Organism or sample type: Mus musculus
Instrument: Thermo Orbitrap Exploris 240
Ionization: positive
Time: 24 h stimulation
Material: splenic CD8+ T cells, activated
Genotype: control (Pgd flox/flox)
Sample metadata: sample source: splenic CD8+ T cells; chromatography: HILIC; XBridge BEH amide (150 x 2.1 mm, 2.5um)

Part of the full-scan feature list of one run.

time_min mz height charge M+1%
9.35 248.043 4.5e5 - -
9.35 324.110 3.0e5 1 12
9.35 154.084 2.9e5 1 6
9.35 250.038 1.7e5 1 8
9.35 319.116 8.3e4 - -
9.35 170.058 7.4e4 - -
9.35 305.108 6.6e4 - -
9.35 227.660 5.3e4 - -
9.35 455.205 4.4e4 1 36
9.35 263.196 4.0e4 - -
9.36 285.178 1.6e5 1 13
9.36 175.985 7.1e4 - -
9.36 329.142 5.9e4 - -
9.36 227.658 5.8e4 - -
9.36 346.092 5.4e4 - -
9.36 192.102 4.7e4 - -
9.36 382.163 3.8e4 - -
9.40 164.007 6.0e4 - -
9.40 294.227 5.7e4 - -
9.42 244.079 7.4e4 - -
9.42 360.751 5.7e4 2 36
9.44 158.118 6.2e5 1 8
9.46 162.009 1.4e5 - -
9.46 175.058 7.2e4 - -
9.50 202.078 5.3e5 - -
9.50 181.033 5.3e5 - -
9.50 158.154 5.2e5 1 8
9.50 267.968 1.3e5 - -
9.52 132.105 9.6e4 - -
9.52 128.953 5.3e4 - -
9.52 160.097 5.1e4 - -
9.54 158.118 7.5e5 - -
9.54 216.171 1.8e5 1 9
9.54 240.109 3.9e4 - -
9.56 269.966 1.2e5 - -
9.58 133.032 5.6e5 1 3
9.62 194.022 2.5e5 - -
9.62 172.040 1.3e5 - -
9.62 265.999 6.4e4 - -
9.64 345.046 6.5e4 - -
9.69 270.993 8.3e4 - -
9.69 195.995 3.9e4 - -
9.73 156.042 5.8e4 - -
9.73 176.134 5.2e4 - -
9.75 202.078 5.4e5 - -
9.75 140.068 3.0e5 - -
9.78 176.134 5.9e4 - -
9.80 217.105 4.1e5 - -
9.80 251.196 1.2e5 1 9
9.80 341.012 8.7e4 1 13
9.80 476.062 7.4e4 - -
9.82 140.002 3.9e5 - -
9.82 152.032 3.8e5 - -
9.82 627.087 7.5e4 - -
9.82 605.105 3.8e4 1 26
9.86 174.014 4.6e5 - -
9.86 454.081 1.9e5 1 17
9.86 189.987 7.8e4 - -
9.88 303.056 7.4e5 - -
9.88 319.030 8.0e4 - -
9.89 202.155 3.9e4 - -
9.91 152.032 5.1e5 - -
9.91 144.102 2.2e5 1 5
9.91 178.086 1.6e5 1 7
9.91 157.974 1.5e5 - -
9.91 159.970 5.0e4 - -
9.91 233.078 4.2e4 - -
9.91 321.131 4.1e4 - -
9.91 227.658 4.0e4 - -
9.93 199.001 4.2e5 1 5
9.93 470.055 3.8e4 - -
9.95 140.002 5.0e5 - -
9.95 163.968 2.4e5 1 3
9.95 120.090 1.0e5 - -
9.95 196.918 9.8e4 - -
9.95 277.104 7.8e4 1 10
9.95 235.165 7.6e4 1 11
9.95 332.095 3.9e4 - -
9.96 176.135 9.5e4 - -
9.96 176.144 9.2e4 - -
9.96 167.964 7.8e4 - -
9.96 177.136 7.4e4 - -
9.96 432.099 7.2e4 1 18
9.96 175.985 7.0e4 - -
9.96 175.001 6.8e4 - -
9.96 583.123 5.7e4 1 28
9.98 307.026 5.7e4 - -
9.98 461.125 4.8e4 1 22
10.00 130.050 5.4e5 1 2
10.00 304.059 7.5e4 - -
10.00 210.196 3.9e4 - -
10.02 797.244 5.2e5 1 32
10.02 813.218 2.2e5 1 35
10.02 165.051 8.9e4 - -
10.02 164.070 5.1e4 - -
10.02 528.123 3.8e4 - -
10.02 555.124 3.7e4 1 19
10.04 259.092 4.0e5 1 8
10.04 168.006 2.1e5 - -
10.04 391.101 6.1e4 1 17
